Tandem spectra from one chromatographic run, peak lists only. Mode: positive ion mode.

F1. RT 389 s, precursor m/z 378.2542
vs (>50%): 234.1803 376.2427
s (20-50%): 71.9211 99.0480 122.0972 137.9984 147.9434 173.1309 181.0873 235.1834 236.1994 293.2639 301.1833 348.1916 363.6611 376.2016 376.2795
m (5-20%): 159.1120

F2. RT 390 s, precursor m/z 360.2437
vs (>50%): 271.1346 358.2329
s (20-50%): 133.0952 185.0918 189.0939 192.0666 213.1923 215.1292 230.1229 230.9854 272.1457 292.2625 293.1463 304.0464 325.2189 326.2679 343.2287 346.2850

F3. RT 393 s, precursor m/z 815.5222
vs (>50%): 478.2777
s (20-50%): 396.2753 418.2567 479.2803
m (5-20%): 198.1124 360.2485 361.2586 397.2782 480.2773
w (<5%): 156.1035 376.2421 419.2574 815.5316

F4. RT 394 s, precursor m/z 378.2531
vs (>50%): 376.2249
m (5-20%): 97.1065 105.0755 140.1153 146.0094 161.0308 171.1279 177.1105 183.1177 188.1479 189.1703 212.2025 235.1787 307.1396 341.1559 344.3174 358.2309 359.1575

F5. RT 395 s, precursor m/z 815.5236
vs (>50%): 478.2773
s (20-50%): 360.2494 396.2742 479.2779
m (5-20%): 156.1027 163.1493 336.2584 361.2504 397.2786 418.2528 418.3001 483.3246 815.5216
w (<5%): 238.1084 396.3416 431.8413 476.1534 480.2845

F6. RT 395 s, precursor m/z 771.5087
vs (>50%): 360.2506
s (20-50%): 361.2560 434.2647
m (5-20%): 189.1815 212.2113 227.1149 293.0697 306.1795 354.2792 376.2105 388.2231 388.2681 389.2280 396.2822 432.2429 435.2671 436.2735 695.1061

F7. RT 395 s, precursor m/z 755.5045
vs (>50%): 360.2509
s (20-50%): 361.2552 418.2543
m (5-20%): 137.0928 172.9843 212.1998 253.8016 321.1439 345.2454 359.7133 415.2892 416.2470 419.2605 420.2465 420.2859 421.2361 474.2097 751.5038

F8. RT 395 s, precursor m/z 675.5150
vs (>50%): 338.2682 360.2500
s (20-50%): 140.1062 158.1166 361.2550
m (5-20%): 212.2011 339.1960 339.2754 340.3810 341.1690 346.7114 354.2620 356.2792 363.2105 381.2265 382.2325 383.2197 449.2483

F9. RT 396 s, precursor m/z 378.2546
vs (>50%): 378.2601
s (20-50%): 376.2246
w (<5%): 82.0334 105.0729 158.1267 167.0053 167.0670 175.1451 195.0266 229.0900 234.1776 247.0766 258.1894 267.0298 297.1414 310.2271 333.1923 357.2357

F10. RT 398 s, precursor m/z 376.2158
vs (>50%): 143.0854 234.1812 374.2639
s (20-50%): 112.1145 118.0733 128.0647 147.1156 165.0130 178.0868 202.0235 267.1279 284.2073 288.2007 303.1763 323.1945 342.2432 357.2450 358.2373

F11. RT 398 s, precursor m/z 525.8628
vs (>50%): 357.2426 357.7442 376.2166
s (20-50%): 158.1183 358.2408 525.8683
m (5-20%): 140.1081 158.1796 159.1230 186.0871 338.2682 357.1735 358.7374 359.7312 360.2482 363.2211 377.2158 394.2267

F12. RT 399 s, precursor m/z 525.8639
vs (>50%): 357.2439 376.2162
s (20-50%): 158.1189 357.7445 358.2400
m (5-20%): 140.1054 149.0581 159.1197 163.1469 338.2750 354.2567 358.7323 360.2516 366.7461 377.2188 378.1914 378.7579 394.2238

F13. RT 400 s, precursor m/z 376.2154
vs (>50%): 105.0694 167.0641 242.1526 257.1995 357.2396
s (20-50%): 140.1085 143.0831 161.0866 202.0320 243.1137 250.0802 267.3199 301.1801 338.2072 338.2741 354.4255 360.2761 371.1809

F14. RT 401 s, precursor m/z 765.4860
vs (>50%): 360.2497
m (5-20%): 158.1216 179.0678 220.9272 266.1165 330.8384 338.2758 354.2711 361.2504 362.2499 365.1612 381.2789 404.2492 405.1942 428.2378 525.3024 697.5087 745.3874

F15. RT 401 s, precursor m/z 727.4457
vs (>50%): 360.2493 392.2763 727.4564
s (20-50%): 388.2794
m (5-20%): 140.1010 175.1187 186.0894 304.9630 335.1750 354.2661 361.2475 362.2557 376.2448 386.3067 390.2665 391.2778 418.2414 725.3048

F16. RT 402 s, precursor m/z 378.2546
vs (>50%): 105.0716 234.1839 376.2480
s (20-50%): 95.1279 117.0653 145.9902 166.0731 185.0891 213.1582 251.1287 269.1431 287.1674 301.1379 304.2513 306.2090 317.1471 342.2340 358.1745

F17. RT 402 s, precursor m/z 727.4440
vs (>50%): 360.2501 376.2479 392.2774
s (20-50%): 390.2585 393.2805
m (5-20%): 199.1031 259.1019 283.0975 353.9793 358.2912 361.2525 368.2910 386.3015 387.2527 391.2423 394.3547 468.2168 668.2150

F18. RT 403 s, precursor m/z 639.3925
vs (>50%): 360.2497
s (20-50%): 361.2518
m (5-20%): 291.1985 301.1418 302.1378 341.2165 343.1822 363.2121
w (<5%): 171.1097 177.8184 207.1389 235.1299 251.0156 321.2078 346.6815 359.2214 441.2641 599.2563

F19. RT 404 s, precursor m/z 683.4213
vs (>50%): 212.2011 360.2468
s (20-50%): 140.1060 156.1370 181.1758 199.0921 306.0526 321.2224 343.1832 344.1885 361.2536 371.1550 405.9005
m (5-20%): 164.1066 179.0415 180.0817 199.1707 376.2487

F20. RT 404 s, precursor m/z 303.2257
vs (>50%): 301.1413
m (5-20%): 119.0854 132.0984 171.1229 191.1081 201.1615 219.1391 267.2082 285.2184 290.7132
w (<5%): 117.0673 131.0922 135.1143 149.1407 157.1100 170.9615 173.0943 263.1965

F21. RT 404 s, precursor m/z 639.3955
vs (>50%): 360.2514
s (20-50%): 361.2510
m (5-20%): 133.0977 301.1385 363.2154
w (<5%): 162.0884 291.1750 318.1406 337.2388 362.2523

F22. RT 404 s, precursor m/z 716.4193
vs (>50%): 360.2509 361.2572 376.2453
s (20-50%): 320.2221 374.2322 378.2615 394.2579 674.4651
m (5-20%): 234.1826 253.1615 321.2212 349.2584 354.2683 363.1747 363.1858 377.2510 380.2751 387.1911

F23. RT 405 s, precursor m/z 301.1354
vs (>50%): 111.0798 119.0832 121.1008 145.0997 161.1471 164.0735 167.1059 175.1489 185.0757 187.1448 230.9251 255.1605 257.1463 267.2147 275.1340 285.2234 286.2341 295.7608

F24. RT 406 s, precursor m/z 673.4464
vs (>50%): 360.2497
s (20-50%): 359.2181 361.2524
m (5-20%): 191.0709 235.1240 334.2679 337.2372 363.2186 392.2751
w (<5%): 158.1178 177.0789 257.1137 324.2795 341.2031 362.2636 364.2273 374.2371 376.2469

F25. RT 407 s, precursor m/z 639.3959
vs (>50%): 639.4034
s (20-50%): 301.1378 360.2503
m (5-20%): 137.0669 347.1632 361.2526 512.3597 553.2930 636.5257
w (<5%): 162.0882 184.1074 212.1994 236.1410 257.1077 263.1606 287.1504 302.1509 309.2149

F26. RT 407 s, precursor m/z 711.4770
vs (>50%): 360.2501
s (20-50%): 361.2554 374.2294
m (5-20%): 375.2338 376.2476
w (<5%): 181.0462 362.2490 377.2473

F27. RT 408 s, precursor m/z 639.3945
vs (>50%): 360.2501
s (20-50%): 361.2555
m (5-20%): 121.1070 189.1207 212.2018 240.9886 249.2272 301.1413 302.1401 322.2018 325.2040 339.2867 353.1879 376.2413 401.7198 429.2260 559.2340 614.3803

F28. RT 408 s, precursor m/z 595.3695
vs (>50%): 230.1207 339.2867 347.1627 465.2790 509.2665
s (20-50%): 127.0348 140.1033 158.1217 158.9912 170.1137 183.1308 220.9360 242.0589 249.1580 353.2600 363.2125 547.2915 593.3257

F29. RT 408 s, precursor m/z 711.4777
vs (>50%): 360.2504
s (20-50%): 374.2296
m (5-20%): 176.0681 354.2609 361.2519 375.2321 376.2446 377.2473 399.1827
w (<5%): 181.0469 363.2195

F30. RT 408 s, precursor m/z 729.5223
vs (>50%): 392.2757
s (20-50%): 360.2496 393.2779
m (5-20%): 346.2258 354.2632 361.2538 374.2277 375.2292 376.2467 377.2388 378.2549 390.2719 394.2739 727.4567
w (<5%): 234.1783 296.8598 419.1874 465.1072

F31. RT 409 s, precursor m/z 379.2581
vs (>50%): 234.1825
s (20-50%): 92.0604 105.0692 122.0965 163.1133 167.0684 169.0976 177.0510 205.0470 221.1283 247.0826 275.1320 297.1411 303.1754 338.2701 376.2532 377.2453 377.3171

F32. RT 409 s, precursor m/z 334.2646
vs (>50%): 235.1308
m (5-20%): 107.0845 130.0384 140.1083 155.0807 158.1166 159.0467 165.0538 169.1212 177.1299 180.1136 191.1327 192.1356 223.1281 248.1416 319.2275 331.8351 332.3356

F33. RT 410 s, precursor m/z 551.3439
vs (>50%): 187.0983 376.2470 465.2485 549.3520
s (20-50%): 136.0715 138.0965 199.0944 215.0913 227.1207 236.1259 360.2421 376.1164 377.2356 397.2650 427.1839 466.2556 549.3104

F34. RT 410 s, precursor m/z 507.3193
vs (>50%): 127.0328 153.0204 153.0820 171.0602 173.0784 215.0905 230.1098 243.0544 287.1505 290.1921 294.1164 354.2414 360.2674 363.2094 374.2255 391.2187 421.2184 460.1806

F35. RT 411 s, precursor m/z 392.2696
vs (>50%): 360.2492
s (20-50%): 154.0589 157.1001 173.1310 255.1702 283.2251 375.6963 390.2599
m (5-20%): 106.0757 217.0576 219.2094 226.8602 234.1908 260.1573 261.1020 284.1939 372.2784 373.2967

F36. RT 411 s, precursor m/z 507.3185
vs (>50%): 169.0205 171.0657 200.0397 211.0619 212.2114 214.1148 259.1183 343.6571 354.7066 371.2997 378.2777 392.2749 421.2269 435.2337 445.2203 461.3189 504.2924 505.4309

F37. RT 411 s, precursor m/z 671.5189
vs (>50%): 334.2718 360.2511
s (20-50%): 335.2749
m (5-20%): 337.2357 361.2531 362.2588
w (<5%): 336.2791 359.2171

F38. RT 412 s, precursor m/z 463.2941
vs (>50%): 155.0685 199.0936 337.2415 363.2143
s (20-50%): 139.0714 156.0739 164.0684 215.0816 232.0154 277.2246 361.1455 363.2629 376.1826 381.2294 392.2701 415.1920 428.7945 442.1933

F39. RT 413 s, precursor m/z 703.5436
vs (>50%): 360.2516
s (20-50%): 334.2711 361.2545 392.2762
m (5-20%): 212.2059 335.2803 354.2682 362.2309 362.2542 363.2157 364.2832 393.2834
w (<5%): 139.1139 275.1577 277.1190 376.2475 393.0644 653.2119

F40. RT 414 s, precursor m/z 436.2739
vs (>50%): 360.2505 390.2418 418.2714
s (20-50%): 309.2113 310.1826 349.2378 361.2556
m (5-20%): 185.0824 298.1768 301.1803 308.1978 337.2392 350.2390 366.2390 381.2374 389.2271 391.2476 419.2739

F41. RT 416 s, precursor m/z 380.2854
vs (>50%): 378.2633
m (5-20%): 129.0755 149.1336 164.1064 173.1307 193.1328 212.1994 213.2067 234.1267 234.1832 236.2053 269.1481 276.1977 284.2049 294.1982 304.2223 378.2053 380.2879

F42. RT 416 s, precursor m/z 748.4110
vs (>50%): 412.2825
s (20-50%): 310.1769 376.2450 748.4155
m (5-20%): 185.0819 198.0868 268.1673 347.2396 360.2509 375.2496 377.2464 378.2628 378.3003 392.2791 394.2709 395.2798 413.2849 714.4355

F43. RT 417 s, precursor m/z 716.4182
vs (>50%): 375.2520 376.2470
s (20-50%): 360.2499 377.2512
m (5-20%): 152.0617 156.1234 234.1834 320.2121 354.2605 358.2308 361.2545 362.2567 374.2292 378.2974 379.2998 439.2802 558.3409 559.3902

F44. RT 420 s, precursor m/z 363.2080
vs (>50%): 360.2519
s (20-50%): 361.2546
m (5-20%): 234.1465 344.2941 345.2992
w (<5%): 170.1548 240.2024

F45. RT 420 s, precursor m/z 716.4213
vs (>50%): 360.2491 375.2477 376.2472
s (20-50%): 361.2531 377.2513 379.1815 406.2948
m (5-20%): 320.2194 333.1996 334.2670 378.2518 378.2954 380.2517 392.2585 407.2957 412.2809 670.4299 716.4304

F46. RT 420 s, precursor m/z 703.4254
vs (>50%): 360.2513 363.2121
s (20-50%): 361.2570
m (5-20%): 226.9527 362.2545 364.2163 378.2592 392.2853 395.2033
w (<5%): 140.1059 158.9914 212.1981 234.1520 303.3769 361.2130 365.2273 376.2457 406.2877

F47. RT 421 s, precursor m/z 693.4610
vs (>50%): 360.2503
m (5-20%): 133.0998 150.0412 158.1193 174.1119 251.0880 338.3347 354.2623 360.1810 361.2595 376.2425 379.1836 386.2975 394.2991 406.2846 429.2555 451.3172 690.4439

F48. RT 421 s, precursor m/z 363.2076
vs (>50%): 360.2483 361.2520
s (20-50%): 344.2955
m (5-20%): 152.0764 155.0933 183.1284 211.1368 234.1852 240.1999 242.2203 252.2301 253.9599 275.1990 278.2458 295.1276 295.1549 304.2535 357.1580

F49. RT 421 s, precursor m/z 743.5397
vs (>50%): 406.2917
s (20-50%): 360.2481 407.2944
m (5-20%): 361.2513
w (<5%): 408.2957 743.5469

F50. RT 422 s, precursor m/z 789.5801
vs (>50%): 406.2921
s (20-50%): 407.2932
m (5-20%): 360.2497
w (<5%): 361.2502 408.2963

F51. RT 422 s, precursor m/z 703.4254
vs (>50%): 360.2508 361.2505
s (20-50%): 363.2123
m (5-20%): 197.0610 212.2026 213.2068 338.2944 357.2107 362.2561 364.2245 376.2592 377.2560 395.2074 406.2951 408.3014 443.2731 655.4448 701.4428

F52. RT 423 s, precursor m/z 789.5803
vs (>50%): 406.2928
s (20-50%): 407.2953
m (5-20%): 360.2499 408.2972
w (<5%): 361.2513

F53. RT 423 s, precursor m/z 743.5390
vs (>50%): 406.2930
s (20-50%): 360.2507 407.2952
m (5-20%): 361.2533

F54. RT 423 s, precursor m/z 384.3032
vs (>50%): 212.2007
s (20-50%): 213.2033
m (5-20%): 140.1060 142.1253 156.1369 158.1209 338.2692 339.2707 382.2238
w (<5%): 128.1057 163.1461 164.1550 181.1593 236.8667

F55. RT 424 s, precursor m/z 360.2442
vs (>50%): 91.0531 107.0865 142.1251 152.1084 189.0390 193.0803 214.2165 229.0837 231.0883 257.1920 264.0300 275.2032 282.2475 296.2674 306.2856 338.1957 338.2653 341.1891

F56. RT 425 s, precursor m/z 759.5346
vs (>50%): 406.2922 407.2948
s (20-50%): 360.2524 378.2525
m (5-20%): 140.1130 181.1622 182.1225 226.9498 354.2716 360.3587 361.3418 372.2510 375.2549 376.2505 377.2753 408.3014 422.2603 710.3959

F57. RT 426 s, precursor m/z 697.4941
vs (>50%): 360.2519
s (20-50%): 361.2555
m (5-20%): 109.1021 169.1084 199.1734 212.2044 244.1729 296.2984 354.2668 362.2270 362.2519 376.2401 388.2614 395.2056 615.5170 656.0723 693.4784
w (<5%): 262.2738

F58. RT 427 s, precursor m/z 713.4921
vs (>50%): 360.2522 375.2489 376.2472 377.2521
s (20-50%): 361.2491 374.2604 670.4219
m (5-20%): 140.1074 172.0875 212.2047 336.2578 364.2573 371.1614 374.2302 377.1506 378.2555 406.2874 413.2231

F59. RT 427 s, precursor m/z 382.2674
vs (>50%): 212.2010
s (20-50%): 270.3199 339.2805 379.2677 380.2736
m (5-20%): 95.0504 122.1105 163.1494 164.1016 187.1503 195.0325 234.9838 245.1249 257.1194 354.2645 367.2227 378.2560 379.3509

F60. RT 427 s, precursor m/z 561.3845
vs (>50%): 140.1108 187.0768 205.0847 212.1999 363.2138 376.2460 377.2495 391.2271 401.2187 417.2598 449.1997 534.0944
s (20-50%): 121.0702 218.0881 237.1550 270.3091 383.3036 388.1194

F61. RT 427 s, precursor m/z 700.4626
vs (>50%): 360.2516
s (20-50%): 361.2513 363.2151
m (5-20%): 362.2278 363.2651 395.2059
w (<5%): 269.8021 354.2696 355.2601 376.2502 379.6882 435.1817 459.2724 556.3262 655.4062 697.4451

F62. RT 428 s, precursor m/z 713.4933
vs (>50%): 376.2480
s (20-50%): 360.2520 375.2501 377.2474
m (5-20%): 190.1190 262.2047 316.2302 347.2437 354.2680 361.2553 362.2570 363.2152 364.2434 378.2630 382.2721 392.2327 670.4246 672.4439

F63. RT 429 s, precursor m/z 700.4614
vs (>50%): 360.2517
s (20-50%): 361.2565 363.2145
m (5-20%): 362.2309 364.2198
w (<5%): 197.0427 212.2073 301.1284 360.1328 362.2550 392.2756 697.4492

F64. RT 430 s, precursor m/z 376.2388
vs (>50%): 156.1015 183.0644 194.1940 234.1823 276.1935 374.2314
s (20-50%): 137.1420 144.1089 195.1162 198.1079 221.1501 250.1341 251.1342 284.0937 297.1851 298.2104 321.1017 373.8435

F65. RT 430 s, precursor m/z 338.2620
vs (>50%): 158.1187
s (20-50%): 140.1087 141.1098
m (5-20%): 109.0795 112.1108 121.1054 127.0780 143.0666 143.1071 159.1216 160.1233 164.1528 181.1601 194.1332 233.0203 251.2055 261.1474 336.2528

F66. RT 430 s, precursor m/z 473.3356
vs (>50%): 360.2487 363.2167
s (20-50%): 107.0498 133.0841 158.9668 161.1323 183.0643 211.0160 229.0542 231.0889 315.2262 343.2298 376.2474 377.2538 390.1866 417.1457 427.3702 471.3111

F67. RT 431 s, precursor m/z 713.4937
vs (>50%): 376.2475
s (20-50%): 360.2538 377.2502
m (5-20%): 234.1818 246.1835 347.2447 361.2553 362.2585 375.2562 670.4329
w (<5%): 178.0791 183.0650 304.2764 354.2606 362.2361 364.2401 374.2631 378.2466

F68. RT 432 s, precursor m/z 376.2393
vs (>50%): 178.0849 183.0639 194.1934 234.1824 374.2321
s (20-50%): 276.1962 333.1604

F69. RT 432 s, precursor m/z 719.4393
vs (>50%): 376.2457
s (20-50%): 377.2500 672.4423
m (5-20%): 262.2102 288.2297 303.2528 346.2355 348.2432 361.2545 362.2494 378.2516 380.2358 392.2412 442.2940 454.2933 626.3961 673.4455 716.4305

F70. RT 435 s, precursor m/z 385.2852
vs (>50%): 212.2005 213.2050 217.0802
s (20-50%): 99.0558 123.1174 141.1207 156.1109 174.1173 175.0108 177.0468 189.0389 257.1479 262.1542 267.0884 318.8505 341.1954 355.2646 383.1235

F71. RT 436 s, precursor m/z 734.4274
vs (>50%): 382.2724
s (20-50%): 376.2469 408.2361 688.4366
m (5-20%): 226.9538 262.1775 354.2633 375.2498 377.2479 378.2559 383.2769 392.2365 394.2639 406.2956 410.2437 458.2861 689.4425 732.4301

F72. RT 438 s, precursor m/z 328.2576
vs (>50%): 105.0713 122.0983
s (20-50%): 135.1214 163.1519 185.1001 186.0219 188.2327 190.1216 205.1473 207.1677 218.1543 219.0384 242.1308 252.0796 286.2139 294.2748 309.2188 326.3744

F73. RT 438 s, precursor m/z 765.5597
vs (>50%): 382.2715 406.2937
s (20-50%): 383.2749 407.2962
m (5-20%): 360.2506 361.2519 384.2797 408.2971
w (<5%): 378.2654

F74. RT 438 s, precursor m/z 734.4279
vs (>50%): 382.2721
s (20-50%): 376.2472 383.2741
m (5-20%): 361.2928 375.2500 377.2476 378.2611 406.2916
w (<5%): 262.1757 348.2124 354.2580 355.2751 367.1898 368.1996 392.2102 395.2388 642.4221 689.4429

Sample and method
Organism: Cyanobacteria
MS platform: maXis
Preparation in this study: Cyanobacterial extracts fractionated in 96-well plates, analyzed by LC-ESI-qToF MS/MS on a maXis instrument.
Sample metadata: method: LC-ESI-qToF MS/MS, maXis
Project: Cyanobacteria
